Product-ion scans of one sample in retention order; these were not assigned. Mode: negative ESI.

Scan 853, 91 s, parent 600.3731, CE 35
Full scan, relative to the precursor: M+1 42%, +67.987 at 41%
158.057 : 1.000
510.255 : 0.913
134.858 : 0.909
117.103 : 0.902
265.922 : 0.901
183.155 : 0.879
85.045 : 0.876

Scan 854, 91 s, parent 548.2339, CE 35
548.236 : 1.000
240.135 : 0.400
518.224 : 0.382
424.161 : 0.352
384.972 : 0.340
543.555 : 0.330

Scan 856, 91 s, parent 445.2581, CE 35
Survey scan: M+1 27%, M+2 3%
112.985 : 1.000
68.995 : 0.381
173.407 : 0.028

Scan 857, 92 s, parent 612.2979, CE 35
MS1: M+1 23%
112.985 : 1.000
345.354 : 0.132
94.886 : 0.102
435.754 : 0.102
385.739 : 0.095
163.175 : 0.093
189.804 : 0.092

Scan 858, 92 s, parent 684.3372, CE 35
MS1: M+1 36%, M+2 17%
112.985 : 1.000
122.968 : 0.152
506.317 : 0.142
444.759 : 0.136
148.859 : 0.130
470.118 : 0.128
162.885 : 0.127
238.732 : 0.125
102.851 : 0.109
280.699 : 0.109

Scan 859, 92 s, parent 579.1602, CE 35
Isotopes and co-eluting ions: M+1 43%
112.985 : 1.000
162.152 : 0.265
129.938 : 0.237
201.802 : 0.231
252.989 : 0.227
162.810 : 0.220
200.942 : 0.216
126.975 : 0.214
442.337 : 0.211
88.008 : 0.206
181.879 : 0.205
122.969 : 0.201
121.860 : 0.200
83.889 : 0.193

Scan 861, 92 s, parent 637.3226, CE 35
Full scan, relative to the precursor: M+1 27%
112.985 : 1.000
105.994 : 0.282
84.905 : 0.264
518.325 : 0.247
89.913 : 0.220

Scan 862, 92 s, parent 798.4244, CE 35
688.161 : 1.000
312.809 : 0.951
162.001 : 0.844
112.985 : 0.724
122.919 : 0.706
137.086 : 0.675
95.956 : 0.446

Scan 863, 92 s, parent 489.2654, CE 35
112.985 : 1.000
68.995 : 0.335
221.014 : 0.030
97.973 : 0.027
148.917 : 0.026
95.958 : 0.024

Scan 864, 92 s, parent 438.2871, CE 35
109.904 : 1.000
281.018 : 0.985
303.182 : 0.955
298.026 : 0.927
298.077 : 0.882
137.984 : 0.858
258.734 : 0.832

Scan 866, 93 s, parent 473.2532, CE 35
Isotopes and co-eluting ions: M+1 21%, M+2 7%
112.985 : 1.000
173.407 : 0.373
68.995 : 0.285
269.584 : 0.037
124.407 : 0.033
96.000 : 0.033
218.563 : 0.033
102.733 : 0.031
202.636 : 0.031
125.245 : 0.031

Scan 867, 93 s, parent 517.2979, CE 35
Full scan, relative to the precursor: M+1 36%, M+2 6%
112.985 : 1.000
246.796 : 0.075
129.964 : 0.071
107.016 : 0.069
146.050 : 0.062

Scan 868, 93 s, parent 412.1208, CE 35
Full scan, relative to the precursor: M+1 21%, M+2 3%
112.985 : 1.000
68.995 : 0.457
350.143 : 0.063
139.155 : 0.057
156.839 : 0.052
151.864 : 0.052
329.882 : 0.049
197.242 : 0.042

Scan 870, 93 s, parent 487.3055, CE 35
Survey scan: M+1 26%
112.985 : 1.000
68.995 : 0.408
132.829 : 0.102
156.018 : 0.101
78.087 : 0.099
474.468 : 0.099

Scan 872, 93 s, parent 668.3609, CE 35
112.985 : 1.000
156.908 : 0.602
546.713 : 0.600
582.932 : 0.561
375.729 : 0.554
355.677 : 0.553
139.015 : 0.528
342.312 : 0.524
386.147 : 0.508
213.021 : 0.502

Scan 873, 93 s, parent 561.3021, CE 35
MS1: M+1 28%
112.985 : 1.000
328.380 : 0.102
360.792 : 0.088
331.356 : 0.082
371.403 : 0.075
542.405 : 0.074
123.001 : 0.074
130.889 : 0.071
156.108 : 0.071
227.818 : 0.070

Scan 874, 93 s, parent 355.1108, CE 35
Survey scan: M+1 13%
112.985 : 1.000
68.995 : 0.470
241.118 : 0.083
186.098 : 0.037
144.125 : 0.036
72.883 : 0.032
123.012 : 0.031

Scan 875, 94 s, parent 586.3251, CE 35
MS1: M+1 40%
362.752 : 1.000
384.712 : 0.899
315.966 : 0.835
123.019 : 0.781
455.131 : 0.759
224.944 : 0.750
77.105 : 0.737
454.142 : 0.714

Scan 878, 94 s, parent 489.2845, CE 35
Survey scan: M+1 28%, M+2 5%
112.985 : 1.000
68.995 : 0.268
345.693 : 0.025
103.038 : 0.025
138.878 : 0.024

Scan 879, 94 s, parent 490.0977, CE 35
112.985 : 1.000
68.995 : 0.239
392.674 : 0.078
252.046 : 0.078
73.096 : 0.077
317.387 : 0.076
178.010 : 0.074
299.810 : 0.074
207.779 : 0.072
348.166 : 0.072
150.158 : 0.071
348.027 : 0.071

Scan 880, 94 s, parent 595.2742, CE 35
112.985 : 1.000
218.985 : 0.693
262.975 : 0.393
574.505 : 0.362
115.113 : 0.315
123.015 : 0.273

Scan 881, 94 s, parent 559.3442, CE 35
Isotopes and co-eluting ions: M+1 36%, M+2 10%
112.985 : 1.000
113.988 : 0.060
147.151 : 0.053
225.930 : 0.052
186.227 : 0.047
150.061 : 0.045
246.861 : 0.043
129.919 : 0.043

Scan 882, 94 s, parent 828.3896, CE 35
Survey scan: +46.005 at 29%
828.392 : 1.000
599.546 : 0.374
758.809 : 0.283
420.782 : 0.278
333.662 : 0.270
532.491 : 0.268
550.061 : 0.259
347.841 : 0.251
362.105 : 0.245
123.031 : 0.178
107.964 : 0.165
99.937 : 0.150
98.867 : 0.126

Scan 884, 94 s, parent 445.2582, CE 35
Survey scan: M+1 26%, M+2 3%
112.985 : 1.000
68.995 : 0.362
173.403 : 0.026
173.413 : 0.011

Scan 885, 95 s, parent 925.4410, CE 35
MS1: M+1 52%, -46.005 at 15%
925.442 : 1.000
902.456 : 0.151
718.502 : 0.114
265.743 : 0.105
284.893 : 0.101
163.094 : 0.093
314.080 : 0.091
194.940 : 0.089
198.232 : 0.085
227.158 : 0.082
123.015 : 0.079
106.013 : 0.063
101.922 : 0.056

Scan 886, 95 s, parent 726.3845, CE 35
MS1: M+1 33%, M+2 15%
112.986 : 1.000
393.101 : 0.479
529.813 : 0.479
427.073 : 0.417
430.992 : 0.416
352.385 : 0.385

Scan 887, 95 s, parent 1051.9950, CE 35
433.004 : 1.000
347.834 : 0.907
767.741 : 0.882
149.050 : 0.781
255.220 : 0.763
119.158 : 0.640
122.960 : 0.635

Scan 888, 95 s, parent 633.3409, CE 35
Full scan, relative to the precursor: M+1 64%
631.431 : 1.000
193.827 : 0.930
189.807 : 0.862
610.589 : 0.857
404.688 : 0.821
91.987 : 0.809
182.893 : 0.737
227.908 : 0.732
139.099 : 0.711

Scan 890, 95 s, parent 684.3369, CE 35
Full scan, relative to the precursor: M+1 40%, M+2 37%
112.985 : 1.000
173.410 : 0.886
173.400 : 0.305
105.386 : 0.153
170.411 : 0.129
122.921 : 0.119
115.539 : 0.118
91.923 : 0.112
113.764 : 0.112
95.400 : 0.105
112.301 : 0.099

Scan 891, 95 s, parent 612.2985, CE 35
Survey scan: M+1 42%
112.985 : 1.000
268.982 : 0.088
606.536 : 0.086
207.064 : 0.086
464.877 : 0.086
226.274 : 0.085
498.300 : 0.085
371.237 : 0.078
272.297 : 0.073
268.840 : 0.073
553.820 : 0.070

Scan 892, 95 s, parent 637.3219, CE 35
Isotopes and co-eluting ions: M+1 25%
112.985 : 1.000
584.554 : 0.255
432.209 : 0.252
344.811 : 0.249
336.265 : 0.242

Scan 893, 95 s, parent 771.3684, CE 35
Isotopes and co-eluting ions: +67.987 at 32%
771.366 : 1.000
712.841 : 0.179
722.316 : 0.176
380.816 : 0.151
174.107 : 0.126
91.908 : 0.086

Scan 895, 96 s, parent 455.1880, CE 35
112.985 : 1.000
391.232 : 0.729
409.243 : 0.587
170.124 : 0.355
337.877 : 0.312
325.301 : 0.299
97.087 : 0.298
68.995 : 0.296
213.067 : 0.292
121.048 : 0.289
226.266 : 0.277

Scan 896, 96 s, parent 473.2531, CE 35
112.985 : 1.000
68.995 : 0.287
106.910 : 0.049
407.777 : 0.048
439.959 : 0.047
103.856 : 0.045
78.053 : 0.044
256.030 : 0.044
154.923 : 0.041

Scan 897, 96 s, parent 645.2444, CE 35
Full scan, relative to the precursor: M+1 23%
268.982 : 1.000
312.971 : 0.193
609.299 : 0.112
256.273 : 0.074
324.880 : 0.072
617.196 : 0.071
278.949 : 0.068
190.812 : 0.068
431.985 : 0.067
523.568 : 0.067
267.284 : 0.065
126.887 : 0.065

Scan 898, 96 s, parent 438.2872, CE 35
361.936 : 1.000
291.789 : 0.950
123.016 : 0.941
120.925 : 0.908
159.876 : 0.905
329.083 : 0.902
319.783 : 0.883
270.299 : 0.876
202.239 : 0.872
182.801 : 0.871

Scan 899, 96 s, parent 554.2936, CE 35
554.293 : 1.000
112.985 : 0.255
510.318 : 0.209
131.059 : 0.205
284.703 : 0.199
516.936 : 0.199
176.923 : 0.175
201.055 : 0.172
95.084 : 0.156

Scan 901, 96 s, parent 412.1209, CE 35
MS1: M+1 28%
112.985 : 1.000
168.988 : 0.811
368.975 : 0.684
68.995 : 0.398
218.985 : 0.234
113.988 : 0.078
118.992 : 0.075
134.060 : 0.060
167.841 : 0.054
123.063 : 0.053
124.923 : 0.052
87.944 : 0.052
346.994 : 0.051
195.244 : 0.049

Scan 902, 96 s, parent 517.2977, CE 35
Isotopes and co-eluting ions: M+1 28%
112.985 : 1.000
471.815 : 0.094
198.110 : 0.086
113.988 : 0.084
138.830 : 0.083
123.001 : 0.082
387.003 : 0.078
230.767 : 0.076
199.992 : 0.075
80.914 : 0.072
73.006 : 0.070
131.826 : 0.069

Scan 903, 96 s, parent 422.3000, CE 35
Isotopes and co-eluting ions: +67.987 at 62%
89.024 : 1.000
90.027 : 0.101
244.010 : 0.061
104.996 : 0.054

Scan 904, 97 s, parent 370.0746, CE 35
112.985 : 1.000
68.995 : 0.420
171.058 : 0.062
221.145 : 0.058
67.986 : 0.058
98.013 : 0.057
66.086 : 0.056
77.030 : 0.054
158.841 : 0.050

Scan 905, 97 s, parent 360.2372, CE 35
175.097 : 1.000
348.032 : 0.953
360.236 : 0.945
224.164 : 0.851
240.014 : 0.810
176.034 : 0.805
78.966 : 0.788
259.298 : 0.750
80.106 : 0.747
100.006 : 0.688

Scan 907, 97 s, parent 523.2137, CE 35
112.985 : 1.000
264.066 : 0.286
277.832 : 0.269
301.807 : 0.255
262.274 : 0.249

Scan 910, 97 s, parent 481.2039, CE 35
112.985 : 1.000
296.725 : 0.542
111.032 : 0.523
279.042 : 0.497
422.172 : 0.496
281.341 : 0.490
143.904 : 0.483

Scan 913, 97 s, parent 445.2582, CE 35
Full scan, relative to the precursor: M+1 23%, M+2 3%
112.985 : 1.000
68.995 : 0.380
173.404 : 0.023
380.975 : 0.022

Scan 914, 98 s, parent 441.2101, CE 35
112.985 : 1.000
68.995 : 0.511
316.982 : 0.281
359.717 : 0.230
330.978 : 0.216
160.004 : 0.206
201.111 : 0.195
139.963 : 0.181

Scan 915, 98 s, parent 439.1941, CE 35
173.411 : 1.000
173.401 : 0.887
112.985 : 0.466
208.518 : 0.241
82.570 : 0.213
267.591 : 0.211
105.474 : 0.209
215.573 : 0.200
121.520 : 0.188
123.776 : 0.187
98.274 : 0.183

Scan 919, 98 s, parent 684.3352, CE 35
173.405 : 1.000
112.985 : 0.475
147.411 : 0.089
282.499 : 0.085
381.067 : 0.077
393.540 : 0.076
101.501 : 0.073

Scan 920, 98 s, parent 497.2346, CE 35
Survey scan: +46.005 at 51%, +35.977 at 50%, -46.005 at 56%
451.229 : 1.000
112.985 : 0.918
165.067 : 0.432
497.234 : 0.354
122.856 : 0.285
348.255 : 0.265
117.835 : 0.247
395.197 : 0.241
449.393 : 0.237
328.014 : 0.236
215.019 : 0.222
175.803 : 0.220
124.007 : 0.219

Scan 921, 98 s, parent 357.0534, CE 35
112.985 : 1.000
68.995 : 0.391
311.135 : 0.211
295.960 : 0.092
178.062 : 0.082
66.888 : 0.074
62.965 : 0.073
174.067 : 0.072

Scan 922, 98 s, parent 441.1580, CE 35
112.985 : 1.000
68.995 : 0.283
395.205 : 0.173
316.981 : 0.096
344.720 : 0.084
296.228 : 0.077
366.676 : 0.074
81.008 : 0.071

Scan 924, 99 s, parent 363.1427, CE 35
318.978 : 1.000
168.989 : 0.993
118.992 : 0.397
297.155 : 0.036
327.166 : 0.032
61.988 : 0.021

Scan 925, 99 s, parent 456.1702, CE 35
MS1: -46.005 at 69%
112.985 : 1.000
410.202 : 0.691
124.007 : 0.442
68.995 : 0.247
68.911 : 0.140
141.097 : 0.139
168.843 : 0.134
201.975 : 0.125
152.077 : 0.117
99.136 : 0.113
74.072 : 0.111

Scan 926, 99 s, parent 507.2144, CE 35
175.097 : 1.000
112.985 : 0.525
318.978 : 0.385
461.214 : 0.303
153.066 : 0.240
484.722 : 0.232
469.241 : 0.228
379.654 : 0.204
99.945 : 0.199

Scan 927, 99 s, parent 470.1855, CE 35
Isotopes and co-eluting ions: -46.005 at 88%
112.985 : 1.000
424.218 : 0.915
153.066 : 0.419
68.995 : 0.376
349.203 : 0.262
72.898 : 0.260
140.928 : 0.251
142.184 : 0.231
98.066 : 0.230
249.862 : 0.224
394.965 : 0.217

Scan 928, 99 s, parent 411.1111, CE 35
112.985 : 1.000
68.995 : 0.338
287.036 : 0.129
365.186 : 0.127
132.866 : 0.122

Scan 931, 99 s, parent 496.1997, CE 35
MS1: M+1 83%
112.985 : 1.000
164.071 : 0.421
153.066 : 0.232
160.883 : 0.211
252.073 : 0.199
311.186 : 0.195
78.014 : 0.183
320.316 : 0.173
125.080 : 0.168
184.228 : 0.165
278.096 : 0.165

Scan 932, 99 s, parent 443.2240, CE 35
112.985 : 1.000
397.220 : 0.552
68.995 : 0.457
365.144 : 0.183
127.051 : 0.149
397.188 : 0.137
175.112 : 0.131
86.073 : 0.129
366.080 : 0.117
119.960 : 0.106

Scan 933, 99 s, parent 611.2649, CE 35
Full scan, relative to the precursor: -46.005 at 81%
112.985 : 1.000
158.974 : 0.644
533.236 : 0.437
464.799 : 0.397
93.944 : 0.308
285.157 : 0.289

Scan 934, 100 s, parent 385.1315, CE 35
112.985 : 1.000
339.166 : 0.939
68.995 : 0.300
311.170 : 0.267
125.145 : 0.207
81.956 : 0.205
248.898 : 0.201
113.071 : 0.199
383.376 : 0.175
156.143 : 0.164
346.086 : 0.159

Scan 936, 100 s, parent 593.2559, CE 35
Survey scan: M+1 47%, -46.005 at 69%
518.242 : 1.000
548.251 : 0.983
548.291 : 0.326
318.979 : 0.306
127.051 : 0.251
255.860 : 0.223
108.020 : 0.197
79.890 : 0.185
84.884 : 0.181

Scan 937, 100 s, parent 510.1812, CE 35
112.985 : 1.000
464.224 : 0.403
123.005 : 0.347
209.154 : 0.331
217.226 : 0.320
135.847 : 0.319
169.045 : 0.303
98.110 : 0.294
466.241 : 0.293
185.125 : 0.273
104.848 : 0.269
302.849 : 0.264
460.230 : 0.262
347.177 : 0.255

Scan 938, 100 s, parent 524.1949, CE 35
112.985 : 1.000
478.239 : 0.622
496.249 : 0.338
320.982 : 0.322
232.067 : 0.307
109.120 : 0.284

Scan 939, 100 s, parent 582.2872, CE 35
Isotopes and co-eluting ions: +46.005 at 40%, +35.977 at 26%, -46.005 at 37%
517.240 : 1.000
368.974 : 0.757
547.248 : 0.678
112.985 : 0.491
537.287 : 0.354
552.251 : 0.286
243.817 : 0.285
339.909 : 0.278
510.747 : 0.277
484.874 : 0.270
168.988 : 0.260
366.891 : 0.231

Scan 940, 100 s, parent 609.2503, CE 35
563.295 : 1.000
563.251 : 0.614
127.051 : 0.374
329.276 : 0.355
112.985 : 0.346
512.794 : 0.343
531.292 : 0.333
217.861 : 0.329
420.374 : 0.327
115.038 : 0.315
211.913 : 0.310
237.756 : 0.297

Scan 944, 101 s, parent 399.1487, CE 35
353.181 : 1.000
112.985 : 0.952
68.995 : 0.480
321.157 : 0.415
161.927 : 0.347
325.969 : 0.325
244.766 : 0.309
252.310 : 0.306

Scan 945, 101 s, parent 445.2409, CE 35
380.975 : 1.000
112.985 : 0.711
68.995 : 0.256
118.992 : 0.205
399.237 : 0.184
243.144 : 0.064
415.197 : 0.060
168.988 : 0.057
115.920 : 0.050
245.865 : 0.048
89.024 : 0.047
107.917 : 0.041
85.903 : 0.041
123.034 : 0.038

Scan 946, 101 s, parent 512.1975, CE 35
112.985 : 1.000
466.240 : 0.996
123.033 : 0.376
378.847 : 0.368
257.776 : 0.360
362.833 : 0.360
186.155 : 0.336
75.873 : 0.327
73.929 : 0.312
191.218 : 0.298

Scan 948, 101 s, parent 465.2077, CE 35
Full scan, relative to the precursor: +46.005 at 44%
427.229 : 1.000
89.024 : 0.724
184.109 : 0.663
437.211 : 0.468
176.974 : 0.463
269.159 : 0.462
422.190 : 0.450
70.074 : 0.433
354.702 : 0.413
164.138 : 0.404

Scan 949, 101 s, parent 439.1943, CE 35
112.985 : 1.000
348.200 : 0.354
402.941 : 0.352
174.043 : 0.336
168.068 : 0.328
351.876 : 0.325
312.795 : 0.316
75.981 : 0.298
228.214 : 0.297
123.036 : 0.277
76.043 : 0.275
70.017 : 0.274

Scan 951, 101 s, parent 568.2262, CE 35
522.268 : 1.000
522.304 : 0.526
327.217 : 0.238
112.985 : 0.204
285.352 : 0.188
429.344 : 0.187
120.834 : 0.184
533.869 : 0.171
286.192 : 0.170
368.975 : 0.168
123.056 : 0.168
195.051 : 0.165
87.903 : 0.152

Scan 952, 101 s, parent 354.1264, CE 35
112.985 : 1.000
68.995 : 0.554
249.983 : 0.314
61.988 : 0.250
190.064 : 0.197
336.418 : 0.173
191.905 : 0.169
123.044 : 0.163
123.052 : 0.154
100.096 : 0.153
148.140 : 0.139

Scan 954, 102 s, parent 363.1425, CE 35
318.978 : 1.000
168.989 : 0.872
118.992 : 0.337
61.988 : 0.162
327.166 : 0.157
297.155 : 0.115
318.957 : 0.044
327.200 : 0.025
123.071 : 0.021
359.289 : 0.021
240.134 : 0.019
232.061 : 0.019
219.811 : 0.018
284.785 : 0.018

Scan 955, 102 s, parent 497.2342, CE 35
451.265 : 1.000
451.327 : 0.558
451.229 : 0.383
451.198 : 0.209
461.250 : 0.152
295.175 : 0.150
164.071 : 0.143
269.159 : 0.134
225.940 : 0.118
311.221 : 0.116
169.079 : 0.106

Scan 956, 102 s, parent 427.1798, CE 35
112.985 : 1.000
381.213 : 0.978
196.107 : 0.427
362.948 : 0.418
342.175 : 0.417
173.080 : 0.392
338.985 : 0.373
323.303 : 0.352
204.060 : 0.344
91.955 : 0.342
96.959 : 0.340
121.110 : 0.332
139.051 : 0.324
148.126 : 0.323

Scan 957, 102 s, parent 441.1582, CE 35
112.985 : 1.000
395.204 : 0.438
68.995 : 0.271
87.021 : 0.230
107.011 : 0.218
89.902 : 0.207

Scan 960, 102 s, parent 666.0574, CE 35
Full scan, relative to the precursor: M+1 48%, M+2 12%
666.057 : 1.000
620.065 : 0.044
636.059 : 0.021
184.039 : 0.019
358.999 : 0.018
515.043 : 0.014
652.055 : 0.012
249.054 : 0.009
221.059 : 0.008
543.037 : 0.007
486.029 : 0.006

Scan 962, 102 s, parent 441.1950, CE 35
112.985 : 1.000
366.216 : 0.340
85.082 : 0.334
176.795 : 0.331
144.824 : 0.310
240.100 : 0.308

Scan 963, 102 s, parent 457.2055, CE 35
392.975 : 1.000
411.237 : 0.277
158.974 : 0.113
411.199 : 0.112
421.219 : 0.100
166.212 : 0.074
263.765 : 0.072
94.060 : 0.072
115.012 : 0.070
232.969 : 0.067
102.137 : 0.065

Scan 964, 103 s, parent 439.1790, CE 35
112.985 : 1.000
393.176 : 0.618
67.916 : 0.594
421.942 : 0.538
127.984 : 0.528
198.159 : 0.524
76.973 : 0.516

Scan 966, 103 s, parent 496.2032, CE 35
311.221 : 1.000
153.066 : 0.792
112.985 : 0.778
478.922 : 0.673
285.994 : 0.618
466.225 : 0.600
328.397 : 0.598
123.081 : 0.565
123.076 : 0.539
73.034 : 0.493

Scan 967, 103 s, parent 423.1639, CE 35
185.015 : 1.000
333.155 : 0.992
327.006 : 0.939
155.023 : 0.915

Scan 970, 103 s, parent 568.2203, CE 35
522.267 : 1.000
522.306 : 0.611
269.160 : 0.382
110.150 : 0.365
171.102 : 0.357
297.152 : 0.357
299.089 : 0.336
124.145 : 0.331
229.264 : 0.331
537.280 : 0.305
322.201 : 0.303
146.896 : 0.299
170.788 : 0.299
177.093 : 0.293

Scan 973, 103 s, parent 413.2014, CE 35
368.975 : 1.000
168.989 : 0.995
218.985 : 0.303
118.992 : 0.099
367.196 : 0.055
392.972 : 0.029
112.985 : 0.026
264.279 : 0.025
68.995 : 0.024
402.665 : 0.023
123.039 : 0.023

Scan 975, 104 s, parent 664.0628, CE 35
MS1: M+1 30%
664.063 : 1.000
265.147 : 0.047
618.069 : 0.036
465.992 : 0.023
648.627 : 0.020
121.013 : 0.020
337.961 : 0.019
344.913 : 0.019
83.950 : 0.018
337.743 : 0.018
442.233 : 0.018
195.148 : 0.017
84.086 : 0.017

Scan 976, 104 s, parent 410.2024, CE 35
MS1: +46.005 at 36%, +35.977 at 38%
364.196 : 1.000
382.207 : 0.964
186.124 : 0.538
182.128 : 0.535
170.093 : 0.534
364.161 : 0.495
236.219 : 0.472
153.065 : 0.465
288.117 : 0.454
102.980 : 0.440
86.048 : 0.438
127.050 : 0.428
155.014 : 0.417

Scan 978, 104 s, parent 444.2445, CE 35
380.975 : 1.000
399.239 : 0.799
158.975 : 0.707
112.985 : 0.692
100.933 : 0.586
323.172 : 0.549
339.165 : 0.456
355.218 : 0.378
409.219 : 0.340
118.992 : 0.339
169.097 : 0.339
115.920 : 0.291
249.041 : 0.291
360.009 : 0.275

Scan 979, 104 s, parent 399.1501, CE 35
353.218 : 1.000
321.155 : 0.646
353.181 : 0.303
139.051 : 0.230
323.171 : 0.206
240.133 : 0.185
226.154 : 0.179
143.082 : 0.155
311.171 : 0.154
300.080 : 0.134
179.813 : 0.133
173.999 : 0.132

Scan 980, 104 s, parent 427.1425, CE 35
381.213 : 1.000
349.187 : 0.509
112.985 : 0.466
353.216 : 0.324
406.136 : 0.321
139.051 : 0.297
325.942 : 0.288
279.099 : 0.287
130.005 : 0.282
93.073 : 0.280
332.362 : 0.275
169.167 : 0.263
224.890 : 0.257
123.061 : 0.253

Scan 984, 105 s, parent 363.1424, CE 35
61.988 : 1.000
318.978 : 0.997
168.988 : 0.949
299.025 : 0.451
327.202 : 0.424
225.007 : 0.370
327.165 : 0.278
345.242 : 0.269
118.992 : 0.215
317.158 : 0.214
297.155 : 0.210
158.977 : 0.186
101.049 : 0.183
341.713 : 0.167

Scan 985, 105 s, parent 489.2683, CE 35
112.985 : 1.000
453.281 : 0.706
453.246 : 0.593
443.194 : 0.475
262.179 : 0.427
398.242 : 0.381
158.976 : 0.360

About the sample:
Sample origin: Homo sapiens
Mass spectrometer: Obitrap ID-X Tribrid
Decomposition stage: Fresh
Material: tibial bone
Method: HILIC, negative ESI, metabolomics
Clinical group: deceased body donor
Time: 2-10 days (fresh, pre-placement)
Dataset: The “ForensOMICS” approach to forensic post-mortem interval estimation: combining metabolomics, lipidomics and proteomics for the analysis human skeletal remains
